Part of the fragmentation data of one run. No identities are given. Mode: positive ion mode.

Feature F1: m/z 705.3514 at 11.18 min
BEGIN PEAKS
158.960   3
162.915   3
221.114   3
226.924   4
345.127   3
358.810   3
408.794   3
414.739   4
457.257   6
458.259   5
552.311   3
567.861   3
567.922   3
569.147   3
569.381   100
570.136   3
570.386   30
570.482   3
571.385   17
572.399   2
637.365   3
659.459   2
669.444   3
669.983   3
670.465   4
670.501   3
670.954   3
701.444   3
END PEAKS

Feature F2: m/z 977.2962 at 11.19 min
BEGIN PEAKS
60.048   9
158.964   43
184.119   8
226.952   100
229.145   7
295.232   8
352.261   9
362.926   17
364.925   9
367.221   8
426.311   8
430.513   9
430.916   46
432.936   9
435.201   8
435.301   7
438.809   7
441.305   7
570.396   12
571.386   8
572.409   8
644.513   9
653.473   7
671.482   27
685.464   8
973.694   7
973.755   9
974.631   8
END PEAKS

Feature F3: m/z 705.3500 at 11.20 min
BEGIN PEAKS
107.046   5
214.931   7
219.071   7
226.951   7
345.126   13
363.144   5
430.908   8
457.250   17
458.248   4
458.287   6
461.224   6
498.888   5
540.965   5
542.235   8
547.466   5
569.379   100
570.383   62
571.392   6
572.395   5
587.329   5
633.559   5
637.352   6
647.320   5
669.460   5
670.449   5
703.469   4
703.660   5
END PEAKS

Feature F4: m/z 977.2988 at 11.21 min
BEGIN PEAKS
90.973   10
147.114   9
153.967   11
158.967   34
161.023   10
191.164   9
194.998   9
198.020   11
226.952   46
227.954   11
228.957   12
258.231   10
267.229   11
277.208   11
294.939   15
335.215   10
362.928   17
430.914   100
431.910   10
432.216   10
432.957   12
433.293   11
433.338   12
569.363   11
671.196   10
714.440   12
838.821   10
846.534   12
END PEAKS

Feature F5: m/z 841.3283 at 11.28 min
BEGIN PEAKS
64.992   8
104.091   8
109.940   8
151.034   7
158.964   64
169.811   9
177.151   7
184.891   13
226.951   100
237.162   8
292.182   6
292.216   8
294.166   9
294.940   69
295.173   8
295.927   13
295.954   9
296.156   7
297.144   7
554.404   7
569.383   9
569.769   7
571.398   7
702.845   9
741.435   7
792.540   6
837.533   7
839.491   7
END PEAKS

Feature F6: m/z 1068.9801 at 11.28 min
BEGIN PEAKS
291.265   3
307.114   4
342.081   3
346.787   3
386.016   3
386.266   3
447.431   3
493.244   3
519.443   4
520.429   3
521.373   4
521.452   3
522.510   3
522.595   100
523.598   50
524.604   9
525.344   3
526.409   3
526.790   3
561.485   4
569.374   10
570.397   5
613.346   3
796.411   3
997.696   6
998.707   5
1066.682   4
1067.017   3
END PEAKS

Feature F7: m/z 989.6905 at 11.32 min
BEGIN PEAKS
441.298   100
442.301   33
443.306   6
569.381   45
570.384   14
571.386   3
984.722   3
985.725   5
986.732   3
987.691   3
END PEAKS

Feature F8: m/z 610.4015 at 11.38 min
BEGIN PEAKS
457.252   2
458.260   2
569.381   100
570.383   33
571.388   12
END PEAKS

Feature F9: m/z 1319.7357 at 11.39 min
BEGIN PEAKS
90.979   8
114.112   8
158.963   15
226.118   7
226.951   100
227.958   15
277.215   6
350.966   7
362.928   12
420.891   9
430.919   17
556.857   11
566.888   6
569.370   16
569.432   9
570.378   19
637.374   6
770.831   7
773.338   23
773.526   7
774.346   9
774.559   6
964.350   7
975.806   6
975.875   6
984.708   16
1115.785   9
1116.785   8
END PEAKS

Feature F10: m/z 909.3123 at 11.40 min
BEGIN PEAKS
139.140   8
158.965   43
160.029   6
162.012   8
184.906   7
226.950   100
227.958   16
228.958   7
252.876   16
291.153   7
320.873   9
361.223   7
362.927   55
363.178   7
363.935   7
364.290   9
365.130   10
367.215   8
368.183   8
368.351   8
507.236   7
569.383   19
570.386   7
571.381   9
591.264   7
626.903   7
713.526   7
843.596   7
END PEAKS

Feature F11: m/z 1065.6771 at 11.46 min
BEGIN PEAKS
217.093   4
224.120   4
226.954   4
295.160   4
330.856   4
381.128   4
516.861   4
518.420   4
520.586   5
521.464   3
522.424   3
522.594   100
522.680   4
522.820   4
522.965   4
523.601   23
524.542   4
524.609   5
570.403   3
610.687   3
686.469   3
880.829   3
984.361   3
997.692   19
998.685   8
999.706   4
1062.964   3
1063.613   3
END PEAKS

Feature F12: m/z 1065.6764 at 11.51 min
BEGIN PEAKS
243.954   6
282.279   4
385.184   4
424.890   4
447.549   4
447.899   4
454.664   5
464.530   4
473.275   4
517.545   4
520.432   12
520.608   5
521.427   8
522.596   100
523.599   29
523.758   5
523.863   5
524.602   8
524.837   4
569.373   10
570.400   7
613.490   4
940.925   4
983.703   6
997.699   19
998.700   16
999.712   9
1000.699   7
END PEAKS

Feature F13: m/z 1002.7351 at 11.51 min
BEGIN PEAKS
52.054   9
139.105   9
258.916   9
276.238   19
300.233   9
315.225   9
331.039   9
335.221   22
336.223   15
337.239   10
349.227   11
377.801   9
455.311   8
456.829   8
486.254   9
607.274   11
649.499   9
686.464   19
771.738   10
926.719   9
995.917   9
997.554   11
997.693   29
998.507   15
998.582   8
998.701   100
999.700   97
1000.699   56
END PEAKS

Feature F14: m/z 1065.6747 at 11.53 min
BEGIN PEAKS
201.960   5
204.045   6
226.941   5
270.250   6
350.969   6
413.362   8
455.908   6
469.015   6
517.472   6
520.438   40
521.423   22
521.578   13
522.434   7
522.470   8
522.597   100
523.599   42
523.698   5
524.599   15
540.775   6
559.416   5
571.376   5
685.461   5
792.573   5
997.697   22
998.693   21
999.702   10
1000.701   8
1001.703   6
END PEAKS

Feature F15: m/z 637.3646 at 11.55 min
BEGIN PEAKS
226.951   3
362.927   3
430.909   4
457.251   4
569.380   100
570.383   37
571.389   16
572.402   3
637.364   3
END PEAKS

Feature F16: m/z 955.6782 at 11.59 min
BEGIN PEAKS
206.054   5
268.293   5
270.974   5
274.138   5
278.203   5
282.141   5
349.200   7
350.211   5
405.192   6
406.334   5
409.116   8
413.188   6
413.266   10
522.628   5
541.238   5
569.381   7
608.250   5
629.493   6
630.496   5
643.460   9
643.527   5
699.441   6
700.448   5
716.831   5
869.527   5
885.656   6
951.688   8
955.684   100
END PEAKS

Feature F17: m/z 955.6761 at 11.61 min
BEGIN PEAKS
95.081   6
123.115   11
183.146   9
273.150   7
293.211   7
333.204   9
343.215   6
349.198   18
351.256   6
355.293   6
403.215   7
408.259   7
411.309   8
413.266   9
414.271   6
415.197   6
503.241   6
569.350   10
571.394   6
591.246   6
630.457   6
643.455   7
676.394   7
699.444   8
700.447   7
841.625   6
943.722   6
955.679   100
END PEAKS

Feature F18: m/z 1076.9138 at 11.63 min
BEGIN PEAKS
158.966   14
226.954   9
302.853   8
328.115   10
362.926   28
366.909   9
383.159   9
402.340   10
458.255   11
524.606   9
529.457   11
530.529   17
530.844   17
531.535   9
531.581   9
532.908   9
533.487   12
536.612   15
537.596   8
569.384   100
569.445   9
570.381   37
571.386   15
588.387   8
596.166   12
805.300   9
896.804   11
906.819   8
END PEAKS

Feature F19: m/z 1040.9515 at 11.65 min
BEGIN PEAKS
158.966   11
196.767   4
226.949   23
305.137   4
306.149   4
362.926   9
430.913   8
448.173   4
457.291   4
472.180   5
489.428   8
490.441   5
491.432   6
491.509   5
493.718   4
494.564   100
495.112   4
495.329   4
495.569   35
496.573   8
498.903   14
500.276   4
570.384   10
571.907   4
634.878   4
702.879   5
906.821   5
984.705   5
END PEAKS

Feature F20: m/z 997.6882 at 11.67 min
BEGIN PEAKS
196.142   8
199.145   8
320.876   7
335.222   12
336.223   14
349.197   13
375.156   8
379.913   8
396.097   7
441.291   8
448.359   7
449.344   7
450.418   7
452.506   10
453.511   8
455.323   15
456.347   7
463.330   8
493.559   7
562.132   7
569.391   10
588.382   7
631.492   7
659.394   7
671.672   7
685.464   53
686.467   7
997.699   100
END PEAKS

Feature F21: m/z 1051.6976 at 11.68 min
BEGIN PEAKS
226.956   10
248.091   4
321.258   5
430.910   7
441.330   4
494.573   5
498.910   10
500.533   6
504.424   6
508.580   33
509.357   4
509.467   4
509.581   7
510.496   4
566.882   7
569.383   9
571.400   4
671.440   7
671.488   14
685.599   5
874.579   4
915.095   4
983.715   100
983.855   7
984.717   60
985.715   19
986.725   9
1051.705   14
END PEAKS

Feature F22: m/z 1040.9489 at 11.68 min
BEGIN PEAKS
158.956   3
226.950   23
293.921   3
353.106   3
357.195   3
362.927   10
363.941   3
430.913   12
440.992   3
489.423   18
490.428   10
491.444   4
493.492   5
494.567   100
495.567   35
496.575   9
498.899   18
518.238   4
556.816   3
569.381   6
570.393   6
628.554   3
667.351   4
770.937   3
838.860   4
906.831   3
974.818   3
984.768   3
END PEAKS

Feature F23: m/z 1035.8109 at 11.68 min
BEGIN PEAKS
158.957   6
184.898   8
208.243   6
216.922   8
226.954   7
241.081   6
358.961   7
391.724   5
458.501   6
470.417   6
485.004   5
485.390   6
486.772   7
487.370   7
488.860   8
489.014   6
489.427   100
490.431   50
491.383   6
491.426   6
492.931   6
494.565   93
495.567   42
543.362   5
569.378   15
570.380   7
571.391   10
1032.706   5
END PEAKS

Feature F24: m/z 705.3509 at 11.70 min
BEGIN PEAKS
156.985   8
157.083   3
158.965   6
187.121   4
194.082   4
226.952   5
257.122   3
264.266   3
301.051   3
311.255   3
332.333   3
345.131   6
362.940   3
430.904   10
457.255   11
458.264   3
498.910   4
525.997   4
551.323   3
567.596   3
569.382   100
569.518   3
570.383   51
571.396   10
633.490   3
669.955   3
702.779   3
702.885   3
END PEAKS

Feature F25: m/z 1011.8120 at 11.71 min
BEGIN PEAKS
158.963   6
294.937   9
353.836   5
362.922   5
406.058   5
408.215   5
430.894   5
430.926   6
457.257   7
462.853   8
463.377   8
465.427   100
466.431   22
466.535   16
467.535   11
469.327   5
469.935   5
498.907   7
506.269   5
544.370   5
564.115   5
569.382   43
570.380   22
573.377   5
743.481   5
771.855   6
844.614   5
899.623   8
END PEAKS

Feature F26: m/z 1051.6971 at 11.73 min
BEGIN PEAKS
158.963   11
299.134   6
305.143   10
305.171   6
306.177   6
358.331   6
362.931   6
441.290   17
451.317   6
457.274   6
501.916   6
502.272   6
508.579   26
509.582   10
547.411   10
563.255   6
569.387   19
570.399   7
763.439   7
843.584   7
896.434   6
968.210   6
982.027   6
983.710   100
984.723   44
985.718   13
986.719   11
1051.700   18
END PEAKS

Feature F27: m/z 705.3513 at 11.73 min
BEGIN PEAKS
158.961   7
159.969   3
176.997   3
212.893   3
226.951   5
227.104   3
345.117   3
362.922   8
430.914   10
433.198   3
457.258   10
458.252   8
459.262   3
460.698   3
498.923   5
508.452   3
523.593   3
566.878   3
567.031   3
568.971   4
569.379   100
570.383   63
571.391   6
572.400   7
631.471   3
669.939   4
673.917   4
702.483   4
END PEAKS

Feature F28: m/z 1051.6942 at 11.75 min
BEGIN PEAKS
173.957   5
197.082   5
226.962   5
306.142   7
430.901   6
441.301   5
488.882   6
502.254   7
506.564   7
507.366   7
508.577   33
509.587   8
523.302   5
547.392   12
569.384   9
570.389   7
608.275   5
637.370   11
671.496   7
700.838   5
846.569   6
970.807   6
983.714   100
984.236   6
984.715   52
985.727   37
986.716   7
990.021   6
END PEAKS

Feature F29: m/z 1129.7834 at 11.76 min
BEGIN PEAKS
226.955   12
243.944   10
311.908   10
318.353   9
345.128   8
362.918   13
387.206   9
451.990   9
515.346   9
559.341   10
569.378   62
570.379   36
571.372   8
580.423   8
583.246   9
583.396   59
583.736   10
584.398   31
585.352   100
586.356   47
586.553   11
587.350   17
658.295   8
679.727   8
810.788   9
997.693   16
998.725   13
1129.778   19
END PEAKS

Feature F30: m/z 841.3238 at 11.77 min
BEGIN PEAKS
158.923   2
158.964   21
172.828   3
226.953   100
227.958   4
228.959   3
277.179   2
288.249   3
291.162   3
291.198   3
294.938   73
295.948   4
296.944   4
297.236   4
298.917   3
355.275   2
362.930   3
430.917   6
566.890   12
569.377   15
570.382   4
634.876   4
702.869   7
702.948   3
770.843   3
770.875   4
773.352   3
838.560   2
END PEAKS

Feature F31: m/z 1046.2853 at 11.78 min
BEGIN PEAKS
158.965   27
226.951   100
227.947   8
292.973   8
294.937   12
361.893   8
362.929   25
406.889   8
430.915   36
437.180   8
494.564   30
495.420   9
495.570   71
496.564   12
497.581   8
498.901   39
500.512   8
567.899   8
569.386   36
665.413   8
718.895   8
793.970   10
839.963   8
914.065   8
983.715   84
983.837   8
984.709   36
1043.836   8
END PEAKS

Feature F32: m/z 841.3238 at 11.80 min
BEGIN PEAKS
48.919   2
142.958   2
158.964   18
191.815   3
195.106   2
226.882   2
226.952   100
228.953   3
252.880   2
292.179   2
294.940   71
295.943   6
296.948   2
297.136   2
297.234   3
299.203   2
362.921   5
430.914   8
566.894   12
569.380   8
570.384   3
571.385   2
634.877   5
635.896   3
702.862   9
770.826   4
771.031   3
837.569   2
END PEAKS

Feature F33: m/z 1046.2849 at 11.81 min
BEGIN PEAKS
158.967   12
203.173   7
226.952   100
226.987   13
229.154   8
319.018   7
360.131   7
362.927   28
413.901   9
430.916   30
494.566   47
495.567   57
496.580   18
497.600   9
498.901   62
499.377   8
499.917   8
504.959   8
566.908   12
569.377   20
570.383   16
671.473   9
702.866   7
909.402   7
983.716   48
984.711   14
1013.761   7
1043.773   9
END PEAKS

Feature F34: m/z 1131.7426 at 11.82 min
BEGIN PEAKS
49.980   10
311.935   9
319.868   9
378.936   10
427.833   12
498.910   11
542.592   12
559.991   9
565.478   10
569.378   79
570.394   34
571.398   10
582.949   9
583.333   11
583.400   82
584.286   14
584.401   39
585.354   100
586.349   26
587.359   19
587.471   10
587.564   17
588.369   10
588.798   9
639.198   9
997.731   12
998.695   18
999.741   9
END PEAKS

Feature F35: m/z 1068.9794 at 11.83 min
BEGIN PEAKS
200.966   4
252.873   5
405.148   5
414.797   6
441.314   4
454.194   5
456.879   5
458.160   4
478.738   4
503.322   4
519.766   4
520.580   5
521.434   5
521.847   5
522.429   5
522.595   100
523.600   37
524.599   13
524.684   4
526.454   5
571.400   7
589.387   5
604.492   4
737.415   4
997.701   6
998.700   11
1002.776   5
1003.717   4
END PEAKS

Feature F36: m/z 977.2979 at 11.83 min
BEGIN PEAKS
105.144   9
158.964   26
180.778   7
226.952   100
227.957   10
281.250   6
294.942   11
305.147   6
335.219   20
362.929   25
367.168   8
429.263   7
429.296   7
430.917   58
431.319   7
434.276   7
436.302   8
437.144   8
502.871   6
556.253   6
569.379   8
575.409   7
671.484   14
736.313   8
838.827   8
899.680   7
973.663   10
974.717   8
END PEAKS

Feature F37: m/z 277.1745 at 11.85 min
BEGIN PEAKS
89.944   6
153.059   7
160.138   6
162.131   6
220.077   6
226.954   5
247.245   6
257.068   6
258.993   5
265.244   6
273.119   7
275.144   12
277.176   100
END PEAKS

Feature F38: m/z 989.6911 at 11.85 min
BEGIN PEAKS
202.960   3
226.955   5
239.288   3
295.229   4
315.154   6
337.233   3
362.257   3
362.920   6
368.111   3
430.932   3
441.296   100
442.303   17
443.299   11
445.304   3
447.385   3
447.908   6
457.255   4
569.383   66
570.386   21
571.388   8
592.803   3
672.496   6
673.483   3
699.443   3
984.725   13
985.720   28
986.722   13
987.744   12
END PEAKS

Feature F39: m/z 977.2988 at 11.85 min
BEGIN PEAKS
142.010   7
158.964   17
167.812   6
189.054   6
226.953   100
226.996   7
227.955   7
250.082   7
252.881   6
294.938   21
296.184   6
313.274   7
335.211   8
362.923   25
420.871   6
430.916   73
430.976   12
431.906   10
432.947   6
498.891   6
549.858   6
566.908   12
569.384   8
631.490   7
671.489   40
685.467   14
702.865   7
838.829   6
END PEAKS

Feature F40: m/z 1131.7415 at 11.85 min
BEGIN PEAKS
305.140   9
420.875   9
425.773   9
446.902   10
447.909   9
488.763   13
515.857   9
554.794   8
560.476   9
569.377   69
570.386   28
571.394   9
582.785   10
583.394   64
583.607   13
583.766   9
584.394   20
585.070   11
585.353   100
586.357   33
587.359   24
587.543   8
589.363   14
592.800   10
637.388   10
702.821   9
997.686   12
1052.685   8
END PEAKS

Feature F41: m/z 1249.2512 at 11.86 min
BEGIN PEAKS
158.967   18
226.949   46
362.924   36
430.913   47
457.504   9
495.054   8
498.898   24
558.457   9
566.895   19
569.377   100
570.249   9
570.386   17
571.389   11
612.076   8
634.871   15
647.817   8
678.420   8
697.586   8
701.576   8
702.856   40
703.460   10
704.479   9
708.182   9
830.802   9
838.830   9
983.710   30
1115.747   10
1179.838   8
END PEAKS

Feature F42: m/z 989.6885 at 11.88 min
BEGIN PEAKS
242.929   6
335.220   9
336.209   4
349.201   3
351.287   3
365.697   3
371.162   6
441.297   100
442.301   32
443.301   15
447.364   4
447.903   5
457.259   3
458.249   6
569.382   62
570.382   28
571.377   6
672.489   6
673.484   4
688.476   4
689.505   3
690.488   4
855.832   4
984.720   13
985.717   27
986.607   3
986.711   12
987.727   12
END PEAKS

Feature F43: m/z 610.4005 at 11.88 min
BEGIN PEAKS
345.129   5
457.255   12
458.257   5
569.381   100
570.384   41
571.384   12
572.389   3
END PEAKS

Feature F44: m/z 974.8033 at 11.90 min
BEGIN PEAKS
158.963   15
226.950   100
227.959   8
272.138   7
273.190   7
294.938   26
295.221   9
299.020   8
350.201   8
362.928   36
420.907   8
425.128   9
428.249   8
430.913   83
431.173   8
431.294   7
431.927   19
498.888   7
567.879   7
570.472   9
571.390   8
649.251   7
669.465   7
702.856   10
736.495   7
909.845   7
971.653   16
972.401   7
END PEAKS

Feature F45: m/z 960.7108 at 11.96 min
BEGIN PEAKS
186.898   9
277.221   9
288.252   11
296.231   8
335.226   8
344.995   8
350.216   9
351.255   10
404.907   8
411.320   9
417.220   8
540.271   9
569.372   24
570.415   8
592.269   10
623.245   8
627.501   8
631.485   8
643.446   12
645.471   10
648.495   12
649.501   9
700.430   9
955.670   10
956.680   100
957.691   71
958.698   19
960.711   28
END PEAKS

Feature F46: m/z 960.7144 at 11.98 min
BEGIN PEAKS
177.127   10
226.948   11
263.125   9
277.225   9
282.998   12
321.204   10
343.883   9
349.201   10
354.232   10
393.257   10
409.115   9
413.346   9
419.169   10
420.887   9
443.302   12
455.266   10
569.383   13
615.244   14
630.466   10
631.495   11
632.266   9
955.676   17
956.684   100
957.692   75
957.806   21
958.523   11
958.691   27
960.717   24
END PEAKS

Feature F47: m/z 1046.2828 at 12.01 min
BEGIN PEAKS
158.965   21
226.951   100
227.953   10
267.919   9
335.216   10
362.927   54
363.934   8
364.933   9
430.912   54
494.564   35
494.673   10
495.567   69
496.566   20
497.583   12
497.852   8
498.897   76
499.903   9
500.079   9
569.383   27
570.379   15
634.909   14
702.895   9
707.450   9
908.812   9
974.825   8
983.704   32
984.705   26
985.716   13
END PEAKS

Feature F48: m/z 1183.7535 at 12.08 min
BEGIN PEAKS
71.881   2
174.943   2
226.055   2
226.951   15
294.979   2
362.923   8
430.913   4
457.232   3
457.262   4
498.895   4
566.952   3
569.381   100
570.384   29
571.388   10
634.874   15
635.534   2
637.368   43
638.369   13
638.483   3
639.371   6
702.863   4
919.507   3
983.721   5
984.732   3
1115.752   4
1116.773   6
1180.859   3
1181.824   3
END PEAKS

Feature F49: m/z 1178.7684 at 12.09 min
BEGIN PEAKS
161.099   4
226.951   36
227.955   6
233.085   3
294.936   10
362.925   19
430.915   8
432.920   4
457.256   4
498.898   11
566.887   6
569.380   100
569.543   4
570.382   31
574.191   4
575.069   4
627.342   3
634.879   35
637.370   26
638.377   7
702.851   7
770.840   3
907.320   4
909.695   4
983.692   3
984.717   3
1115.758   9
1116.774   5
END PEAKS

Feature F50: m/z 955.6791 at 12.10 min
BEGIN PEAKS
158.976   4
235.095   4
263.128   4
294.364   4
296.064   5
349.193   10
350.194   7
362.911   4
407.189   4
407.833   4
410.204   4
413.268   8
414.261   4
526.842   4
552.269   4
569.374   12
570.453   5
580.265   4
629.471   4
641.212   4
680.267   4
700.432   4
701.435   4
703.480   5
788.393   5
899.661   4
952.628   4
955.684   100
END PEAKS

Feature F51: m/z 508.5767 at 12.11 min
BEGIN PEAKS
226.946   6
256.262   5
256.296   6
257.269   7
260.163   6
270.306   6
283.739   5
284.340   6
296.722   6
309.032   8
412.092   6
438.296   9
441.306   10
459.776   7
464.513   7
467.322   6
489.789   6
505.358   6
506.376   7
506.529   5
508.578   100
END PEAKS

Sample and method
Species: Cyanobacteria
Instrument: maXis
Study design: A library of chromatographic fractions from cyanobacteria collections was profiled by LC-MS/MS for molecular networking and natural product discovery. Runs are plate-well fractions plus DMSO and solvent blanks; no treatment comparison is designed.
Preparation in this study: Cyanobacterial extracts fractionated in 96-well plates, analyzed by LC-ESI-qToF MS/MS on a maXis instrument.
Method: LC-ESI-qToF MS/MS, maXis
Project: Cyanobacteria
MassIVE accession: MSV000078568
